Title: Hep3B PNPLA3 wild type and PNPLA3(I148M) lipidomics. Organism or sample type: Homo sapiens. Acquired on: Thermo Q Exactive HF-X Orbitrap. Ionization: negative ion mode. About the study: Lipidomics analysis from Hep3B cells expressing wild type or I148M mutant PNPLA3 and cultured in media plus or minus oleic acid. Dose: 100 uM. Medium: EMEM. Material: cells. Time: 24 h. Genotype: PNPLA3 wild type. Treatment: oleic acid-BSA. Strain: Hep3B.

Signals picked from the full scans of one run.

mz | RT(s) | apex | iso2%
368.961 | 242 | 5.7e4 | -
407.168 | 242 | 3.9e4 | -
262.075 | 242 | 3.8e4 | -
293.176 | 243 | 1.6e5 | -
548.297 | 243 | 1.5e5 | -
279.233 | 243 | 1.3e5 | -
391.262 | 243 | 9.9e4 | -
455.282 | 243 | 8.9e4 | -
719.564 | 243 | 8.1e4 | -
473.282 | 243 | 6.9e4 | -
1003.673 | 243 | 5.4e4 | -
534.356 | 243 | 4.7e4 | -
500.207 | 243 | 4.5e4 | -
280.983 | 243 | 4.2e4 | -
236.105 | 243 | 4.0e4 | -
212.881 | 244 | 5.5e4 | -
384.935 | 245 | 1.8e5 | -
214.488 | 245 | 4.8e4 | -
348.954 | 246 | 4.0e4 | -
506.325 | 249 | 3.5e5 | -
828.406 | 259 | 3.9e4 | -
582.378 | 270 | 5.7e4 | -
552.367 | 281 | 5.4e4 | -
464.314 | 288 | 1.8e5 | -
582.378 | 295 | 1.1e5 | 7
554.383 | 296 | 5.9e4 | 10
299.259 | 296 | 5.6e4 | -
466.330 | 297 | 4.1e4 | -
222.878 | 302 | 4.4e4 | -
635.417 | 310 | 7.3e4 | -
355.158 | 315 | 1.1e5 | -
400.156 | 315 | 4.6e4 | -
371.153 | 316 | 4.9e4 | -
255.233 | 318 | 1.4e5 | -
214.491 | 318 | 5.5e4 | -
779.530 | 320 | 4.9e4 | -
426.171 | 322 | 1.6e5 | -
300.975 | 322 | 9.0e4 | -
556.881 | 322 | 6.1e4 | -
602.875 | 322 | 4.7e4 | -
410.315 | 322 | 3.6e4 | -
812.585 | 323 | 1.1e5 | -
294.179 | 323 | 8.2e4 | -
482.876 | 323 | 5.4e4 | -
462.322 | 323 | 4.8e4 | -
299.259 | 323 | 4.4e4 | -
249.031 | 323 | 4.0e4 | -
550.864 | 324 | 8.6e4 | -
226.965 | 324 | 7.1e4 | -
313.238 | 324 | 6.4e4 | -
212.881 | 324 | 4.8e4 | -
298.957 | 324 | 4.7e4 | -
319.116 | 324 | 3.7e4 | -
212.979 | 325 | 3.0e5 | -
758.587 | 325 | 6.7e4 | -
766.621 | 325 | 6.6e4 | -
248.888 | 325 | 5.1e4 | -
407.169 | 325 | 4.9e4 | -
262.075 | 325 | 4.6e4 | -
257.139 | 325 | 4.5e4 | -
344.979 | 325 | 4.2e4 | -
436.949 | 325 | 4.1e4 | -
811.582 | 326 | 2.3e5 | -
368.961 | 326 | 1.1e5 | -
520.910 | 326 | 8.5e4 | -
618.851 | 326 | 6.7e4 | -
488.893 | 326 | 4.9e4 | -
297.162 | 326 | 4.8e4 | -
527.338 | 326 | 3.9e4 | -
666.843 | 326 | 3.7e4 | -
221.154 | 326 | 7.3e4 | -
462.879 | 326 | 6.6e4 | -
265.148 | 326 | 6.2e4 | -
394.892 | 326 | 6.1e4 | -
400.909 | 326 | 4.5e4 | -
297.243 | 326 | 4.3e4 | -
283.191 | 326 | 4.2e4 | -
207.931 | 326 | 3.9e4 | -
839.619 | 327 | 2.2e5 | -
514.893 | 327 | 2.0e5 | -
264.934 | 327 | 1.9e5 | -
473.282 | 327 | 1.9e5 | -
304.914 | 327 | 1.7e5 | -
297.153 | 327 | 1.3e5 | -
294.950 | 327 | 1.3e5 | -
440.889 | 327 | 1.1e5 | -
576.863 | 327 | 1.0e5 | -
588.897 | 327 | 9.7e4 | -
409.311 | 327 | 8.6e4 | -
207.088 | 327 | 8.1e4 | -
716.616 | 327 | 7.3e4 | -
560.887 | 327 | 6.5e4 | -
315.254 | 327 | 5.7e4 | -
598.855 | 327 | 5.4e4 | -
791.613 | 327 | 5.3e4 | -
271.228 | 327 | 5.1e4 | -
566.905 | 327 | 5.0e4 | -
624.869 | 327 | 5.0e4 | -
365.179 | 327 | 4.7e4 | -
311.223 | 327 | 4.5e4 | -
230.986 | 327 | 4.1e4 | -
563.504 | 328 | 3.3e5 | -
378.918 | 328 | 3.1e5 | -
271.016 | 328 | 3.1e5 | -
446.905 | 328 | 2.8e5 | -
325.184 | 328 | 2.6e5 | -
310.931 | 328 | 2.4e5 | -
349.236 | 328 | 1.7e5 | -
452.922 | 328 | 1.5e5 | -
582.880 | 328 | 1.5e5 | -
662.422 | 328 | 1.4e5 | -
357.280 | 328 | 1.3e5 | -
417.223 | 328 | 1.2e5 | -
362.942 | 328 | 1.0e5 | -
372.901 | 328 | 1.0e5 | -
288.936 | 328 | 9.7e4 | -
299.919 | 328 | 9.5e4 | -
236.105 | 328 | 9.3e4 | -
760.585 | 328 | 8.8e4 | -
530.867 | 328 | 8.4e4 | -
210.884 | 328 | 7.6e4 | -
348.954 | 328 | 7.5e4 | -
585.486 | 328 | 7.2e4 | -
411.206 | 328 | 7.0e4 | -
486.996 | 328 | 6.9e4 | -
430.930 | 328 | 6.9e4 | -
650.868 | 328 | 6.8e4 | -
333.095 | 328 | 6.8e4 | -
644.851 | 328 | 6.6e4 | -
424.912 | 328 | 6.5e4 | -
534.887 | 328 | 5.9e4 | -
457.128 | 328 | 5.7e4 | -
379.179 | 328 | 5.4e4 | -
498.918 | 328 | 5.4e4 | -
637.432 | 328 | 5.2e4 | -
746.648 | 328 | 5.2e4 | -
239.903 | 328 | 5.1e4 | -
302.831 | 328 | 4.9e4 | -
215.128 | 328 | 4.6e4 | -
536.884 | 328 | 4.6e4 | -
269.212 | 328 | 4.3e4 | -
329.233 | 328 | 4.1e4 | -
277.145 | 328 | 3.7e4 | -
504.936 | 328 | 3.6e4 | -
229.144 | 328 | 3.6e4 | -
293.176 | 329 | 3.4e5 | -
242.943 | 329 | 2.3e5 | -
743.595 | 329 | 2.2e5 | -
214.489 | 329 | 1.5e5 | -
339.200 | 329 | 1.5e5 | -
517.148 | 329 | 1.1e5 | -
981.860 | 329 | 7.1e4 | -
492.899 | 329 | 7.0e4 | -
239.092 | 329 | 6.6e4 | -
366.226 | 329 | 6.3e4 | -
699.605 | 329 | 5.8e4 | -
285.207 | 329 | 5.6e4 | -
242.176 | 329 | 5.0e4 | -
466.900 | 329 | 4.9e4 | -
459.129 | 329 | 4.7e4 | -
857.572 | 329 | 3.7e4 | -
481.332 | 330 | 2.5e5 | -
508.876 | 330 | 1.3e5 | -
715.613 | 330 | 1.1e5 | -
829.592 | 330 | 9.1e4 | -
533.143 | 330 | 8.7e4 | -
203.060 | 330 | 7.2e4 | -
761.602 | 330 | 6.9e4 | -
468.896 | 330 | 5.5e4 | -
274.977 | 330 | 5.3e4 | -
781.530 | 330 | 4.9e4 | -
285.908 | 330 | 4.0e4 | -
841.623 | 331 | 5.8e4 | -
280.983 | 331 | 4.2e4 | -
533.292 | 355 | 6.5e4 | -
601.279 | 357 | 3.6e4 | -
622.409 | 359 | 9.1e4 | -
210.969 | 361 | 5.2e4 | -
534.356 | 364 | 2.6e5 | -
596.393 | 364 | 1.1e5 | -
508.341 | 365 | 8.8e4 | -
811.582 | 371 | 8.5e4 | -
859.588 | 372 | 2.7e5 | 23
742.632 | 372 | 1.4e5 | 14
764.607 | 372 | 7.8e4 | -
743.595 | 372 | 5.2e4 | -
760.586 | 372 | 5.0e4 | -
793.629 | 374 | 3.2e5 | 15
715.613 | 374 | 7.8e4 | -
446.376 | 375 | 7.6e4 | -
839.619 | 375 | 7.4e4 | 24
737.580 | 391 | 8.7e4 | -
743.595 | 391 | 6.6e4 | -
747.617 | 392 | 1.5e5 | -
760.585 | 397 | 5.9e4 | -
249.978 | 397 | 2.2e5 | -
216.879 | 397 | 8.9e4 | -
214.489 | 397 | 4.2e4 | -
492.346 | 405 | 3.0e5 | -
494.362 | 407 | 5.4e4 | -
207.931 | 408 | 4.3e4 | -
314.112 | 409 | 6.4e4 | -
839.488 | 420 | 6.9e4 | -
348.954 | 425 | 4.4e4 | -
1043.051 | 425 | 4.3e4 | -
716.616 | 425 | 3.9e4 | -
294.950 | 426 | 9.2e4 | -
1045.066 | 426 | 4.9e4 | -
901.544 | 426 | 4.0e4 | -
232.986 | 427 | 1.8e5 | -
446.906 | 427 | 9.7e4 | -
368.961 | 427 | 7.0e4 | -
214.489 | 427 | 5.9e4 | -
300.975 | 427 | 5.9e4 | -
399.184 | 427 | 5.6e4 | -
738.583 | 427 | 4.5e4 | -
588.898 | 427 | 3.8e4 | -
887.619 | 427 | 3.7e4 | -
839.618 | 428 | 2.5e5 | -
742.632 | 428 | 2.1e5 | 17
271.016 | 428 | 1.8e5 | -
841.628 | 428 | 1.7e5 | -
520.910 | 428 | 1.1e5 | -
283.264 | 428 | 1.1e5 | -
310.931 | 428 | 9.8e4 | -
264.934 | 428 | 7.3e4 | -
773.642 | 428 | 5.7e4 | -
582.880 | 428 | 5.5e4 | -
758.588 | 428 | 4.7e4 | -
344.979 | 428 | 4.6e4 | -
410.314 | 428 | 3.8e4 | -
362.941 | 428 | 3.8e4 | -
725.642 | 429 | 3.4e5 | 13
735.582 | 429 | 2.4e5 | -
309.280 | 429 | 2.1e5 | -
811.582 | 429 | 1.8e5 | -
378.918 | 429 | 1.3e5 | -
316.948 | 429 | 1.2e5 | -
452.922 | 429 | 8.9e4 | -
514.893 | 429 | 8.2e4 | -
715.613 | 429 | 8.0e4 | -
473.282 | 429 | 7.5e4 | -
383.189 | 429 | 7.1e4 | -
304.914 | 429 | 5.8e4 | -
214.493 | 429 | 4.9e4 | -
481.332 | 429 | 4.8e4 | -
430.069 | 429 | 4.7e4 | -
280.983 | 429 | 4.3e4 | -
239.092 | 429 | 4.2e4 | -
425.200 | 429 | 4.1e4 | -
830.594 | 429 | 3.9e4 | -
857.571 | 429 | 3.8e4 | -
250.964 | 429 | 3.8e4 | -
274.977 | 429 | 3.7e4 | -
409.205 | 430 | 5.0e4 | -
744.598 | 430 | 4.2e4 | -
372.901 | 430 | 4.1e4 | -
222.878 | 433 | 1.9e5 | -
233.930 | 433 | 9.7e4 | -
221.878 | 433 | 7.7e4 | -
207.931 | 433 | 6.2e4 | -
232.930 | 433 | 3.7e4 | -
593.406 | 437 | 7.3e4 | -
691.504 | 441 | 8.1e4 | -
409.311 | 443 | 8.1e4 | -
765.472 | 443 | 4.4e4 | -
202.928 | 443 | 4.3e4 | -
933.490 | 450 | 8.5e4 | -
841.628 | 450 | 5.9e4 | -
792.539 | 451 | 4.5e4 | -
773.642 | 451 | 3.9e4 | -
650.441 | 453 | 1.1e5 | -
562.388 | 455 | 3.0e5 | 6
717.519 | 456 | 2.1e5 | 13
818.555 | 457 | 4.6e4 | -
694.467 | 460 | 4.3e4 | -
791.487 | 463 | 2.9e5 | 25
841.503 | 464 | 2.9e5 | -
536.372 | 464 | 1.9e5 | 12
750.484 | 470 | 3.9e4 | -
867.518 | 472 | 2.1e5 | 20
782.535 | 487 | 4.5e4 | -
705.519 | 488 | 1.6e5 | 9
743.487 | 490 | 4.9e4 | -
1243.717 | 492 | 4.8e4 | 32
879.503 | 493 | 4.5e4 | -
829.488 | 494 | 6.8e4 | -
794.554 | 494 | 4.0e4 | -
805.502 | 495 | 8.8e4 | 16
842.556 | 495 | 7.8e4 | -
866.556 | 495 | 4.2e4 | -
843.518 | 497 | 1.1e5 | 20
735.530 | 501 | 4.9e4 | -
868.571 | 501 | 4.1e4 | -
793.503 | 503 | 3.4e5 | 15
820.571 | 503 | 1.2e5 | 21
690.451 | 503 | 1.1e5 | -
1082.648 | 505 | 6.4e4 | -
763.561 | 505 | 1.3e5 | 15
1269.732 | 507 | 1.2e5 | 37
731.535 | 508 | 9.3e4 | -
780.519 | 509 | 5.9e4 | -
804.518 | 510 | 4.4e4 | -
796.514 | 512 | 2.3e5 | -
1040.638 | 512 | 2.1e5 | 19
855.503 | 512 | 2.0e5 | 17
769.505 | 512 | 1.5e5 | 18
520.377 | 512 | 1.1e5 | -
678.450 | 512 | 4.3e4 | -
920.596 | 513 | 9.0e4 | 34
764.500 | 514 | 5.9e4 | -
355.322 | 514 | 5.2e4 | -
778.480 | 515 | 6.2e4 | -
761.545 | 516 | 2.4e5 | -
805.488 | 518 | 1.2e5 | -
708.460 | 518 | 6.5e4 | -
242.994 | 518 | 4.6e4 | -
817.567 | 520 | 4.0e4 | -
869.534 | 522 | 1.6e5 | 19
212.910 | 523 | 2.0e5 | -
743.486 | 523 | 1.0e5 | -
901.545 | 523 | 6.3e4 | -
212.964 | 523 | 4.6e4 | -
214.487 | 523 | 4.1e4 | -
872.545 | 523 | 3.9e4 | -
229.905 | 524 | 4.2e4 | -
815.561 | 526 | 1.3e5 | -
666.450 | 526 | 1.3e5 | -
719.577 | 526 | 9.6e4 | -
1167.701 | 527 | 1.4e5 | 30
368.961 | 527 | 7.4e4 | -
385.939 | 527 | 3.6e4 | -
300.096 | 527 | 1.9e5 | -
734.475 | 528 | 3.4e5 | 12
718.574 | 528 | 1.9e5 | -
831.505 | 528 | 4.8e4 | -
232.986 | 529 | 1.5e5 | -
610.446 | 529 | 8.7e4 | -
348.954 | 529 | 6.6e4 | -
855.504 | 530 | 3.3e5 | 17
701.584 | 530 | 2.5e5 | 16
816.565 | 530 | 1.0e5 | -
691.555 | 530 | 6.8e4 | -
314.112 | 530 | 6.7e4 | -
784.492 | 530 | 4.2e4 | -
846.533 | 530 | 3.9e4 | -
384.935 | 531 | 3.4e5 | -
719.489 | 532 | 3.0e5 | -
264.934 | 533 | 7.8e4 | -
866.555 | 533 | 4.6e4 | -
868.570 | 534 | 6.3e4 | -
271.228 | 534 | 4.6e4 | -
228.994 | 534 | 3.8e4 | -
214.491 | 535 | 1.3e5 | -
839.618 | 535 | 1.1e5 | -
1017.463 | 535 | 5.6e4 | -
285.207 | 535 | 5.0e4 | -
221.154 | 535 | 3.7e4 | -
749.602 | 535 | 3.2e5 | -
955.492 | 535 | 2.4e5 | -
726.644 | 535 | 2.3e5 | -
1023.479 | 535 | 1.4e5 | -
743.487 | 535 | 1.2e5 | -
407.168 | 535 | 1.1e5 | -
681.615 | 535 | 9.6e4 | -
236.930 | 535 | 7.5e4 | -
715.612 | 535 | 6.5e4 | -
430.069 | 535 | 6.4e4 | -
203.060 | 535 | 5.4e4 | -
1091.465 | 535 | 5.4e4 | -
297.059 | 535 | 5.1e4 | -
530.310 | 535 | 4.9e4 | -
766.524 | 535 | 4.8e4 | -
311.223 | 535 | 4.5e4 | -
333.095 | 535 | 4.5e4 | -
271.016 | 536 | 3.4e5 | -
811.582 | 536 | 1.9e5 | -
904.600 | 536 | 1.4e5 | -
473.282 | 536 | 1.0e5 | -
830.595 | 536 | 9.9e4 | -
841.628 | 536 | 9.5e4 | -
949.472 | 536 | 7.9e4 | -
481.332 | 536 | 5.1e4 | -
1085.450 | 536 | 5.1e4 | -
819.947 | 536 | 5.0e4 | -
302.830 | 536 | 4.9e4 | -
286.027 | 536 | 4.2e4 | -
204.880 | 536 | 4.1e4 | -
794.555 | 537 | 1.2e5 | -
1495.055 | 537 | 9.5e4 | -
829.592 | 537 | 9.1e4 | -
787.522 | 538 | 3.2e5 | 20
620.450 | 538 | 2.4e5 | -
552.463 | 538 | 1.0e5 | -
1257.731 | 538 | 9.6e4 | -
917.480 | 538 | 6.7e4 | -
756.518 | 538 | 4.6e4 | -
211.097 | 538 | 4.0e4 | -
1067.655 | 539 | 5.9e4 | -
923.497 | 539 | 5.3e4 | -
